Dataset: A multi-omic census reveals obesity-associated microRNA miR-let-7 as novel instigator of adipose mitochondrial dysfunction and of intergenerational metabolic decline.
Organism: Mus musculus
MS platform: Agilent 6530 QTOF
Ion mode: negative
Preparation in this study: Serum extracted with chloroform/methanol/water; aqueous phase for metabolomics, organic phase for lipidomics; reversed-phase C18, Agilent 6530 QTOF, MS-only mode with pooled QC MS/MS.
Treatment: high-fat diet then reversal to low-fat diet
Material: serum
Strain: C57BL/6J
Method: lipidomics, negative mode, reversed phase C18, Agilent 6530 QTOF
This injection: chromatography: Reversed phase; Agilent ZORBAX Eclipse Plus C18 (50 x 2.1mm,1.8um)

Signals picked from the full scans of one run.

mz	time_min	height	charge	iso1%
1116.141	0.90	2.8e3	-	-
1092.138	0.90	1.5e3	-	-
570.337	0.91	2.1e3	-	-
337.214	0.91	1.5e3	-	-
358.997	0.91	1.4e3	-	-
376.101	0.91	1.2e3	-	-
469.029	0.92	2.8e3	-	-
689.175	0.92	2.7e3	-	-
528.291	0.92	1.7e3	-	-
293.053	0.92	1.7e3	-	-
197.963	0.92	1.6e3	-	-
425.259	0.92	1.5e3	-	-
478.289	0.92	1.1e3	-	-
423.140	0.92	1.1e3	-	-
116.972	0.93	2.9e3	-	-
401.131	0.93	2.3e3	-	-
381.235	0.93	2.1e3	-	-
349.199	0.93	2.0e3	-	-
298.246	0.93	1.8e3	-	-
710.325	0.93	1.7e3	-	-
233.026	0.93	1.6e3	-	-
538.998	0.93	1.5e3	-	-
627.016	0.93	1.4e3	-	-
456.995	0.93	1.3e3	-	-
309.175	0.94	2.6e3	-	-
601.349	0.94	2.5e3	-	-
215.036	0.94	2.2e3	-	-
545.014	0.94	2.2e3	-	-
154.999	0.94	2.1e3	-	-
283.031	0.94	2.0e3	-	-
598.344	0.94	1.4e3	-	-
417.036	0.94	1.4e3	-	-
255.012	0.94	1.3e3	-	-
539.325	0.94	1.3e3	-	-
448.997	0.94	1.2e3	-	-
173.039	0.94	1.1e3	-	-
291.007	0.95	3.3e3	-	-
267.195	0.95	2.7e3	-	-
150.999	0.95	2.2e3	-	-
373.011	0.95	1.8e3	-	-
674.410	0.95	1.8e3	-	-
244.197	0.95	1.7e3	-	-
134.865	0.95	1.6e3	-	-
377.229	0.95	1.4e3	-	-
431.194	0.95	1.3e3	-	-
482.153	0.95	1.1e3	-	-
340.125	0.96	2.2e3	-	-
197.047	0.96	1.7e3	-	-
301.007	0.96	1.5e3	-	-
231.050	0.96	1.5e3	-	-
311.168	0.96	1.3e3	-	-
1071.661	0.96	1.3e3	1	83
709.419	0.96	1.2e3	-	-
434.235	0.96	1.2e3	-	-
436.265	0.96	1.2e3	-	-
447.035	0.96	1.1e3	-	-
101.003	0.96	2.9e3	-	-
276.992	0.96	2.7e3	-	-
283.034	0.96	2.4e3	-	-
336.182	0.96	2.2e3	-	-
209.004	0.96	2.2e3	-	-
203.029	0.96	1.8e3	-	-
653.300	0.96	1.7e3	-	-
777.497	0.96	1.5e3	-	-
138.021	0.96	1.2e3	-	-
219.006	0.96	1.2e3	-	-
271.098	0.96	1.1e3	-	-
630.386	0.97	2.2e3	-	-
753.188	0.97	2.2e3	-	-
824.361	0.97	1.6e3	-	-
415.303	0.97	1.6e3	-	-
499.269	0.97	1.4e3	-	-
495.294	0.97	1.3e3	-	-
509.286	0.97	1.2e3	-	-
220.084	0.97	1.1e3	-	-
240.973	0.97	1.1e3	-	-
271.227	0.98	2.8e3	-	-
306.026	0.98	2.2e3	-	-
570.318	0.98	2.2e3	-	-
818.337	0.98	2.1e3	1	46
556.315	0.98	2.1e3	-	-
422.134	0.98	1.6e3	-	-
302.999	0.98	1.5e3	-	-
900.340	0.98	1.2e3	-	-
329.018	0.98	1.1e3	-	-
221.024	0.99	2.6e3	-	-
733.465	0.99	1.9e3	1	56
161.046	0.99	1.6e3	-	-
280.103	0.99	1.1e3	-	-
235.169	1.00	2.6e3	-	-
375.180	1.00	2.4e3	-	-
1080.003	1.00	1.6e3	-	-
565.326	1.00	1.6e3	-	-
571.323	1.00	1.3e3	-	-
526.305	1.00	1.2e3	-	-
169.012	1.00	1.2e3	-	-
563.330	1.01	2.3e3	-	-
283.030	1.01	2.3e3	-	-
566.330	1.01	2.0e3	-	-
335.204	1.01	1.2e3	-	-
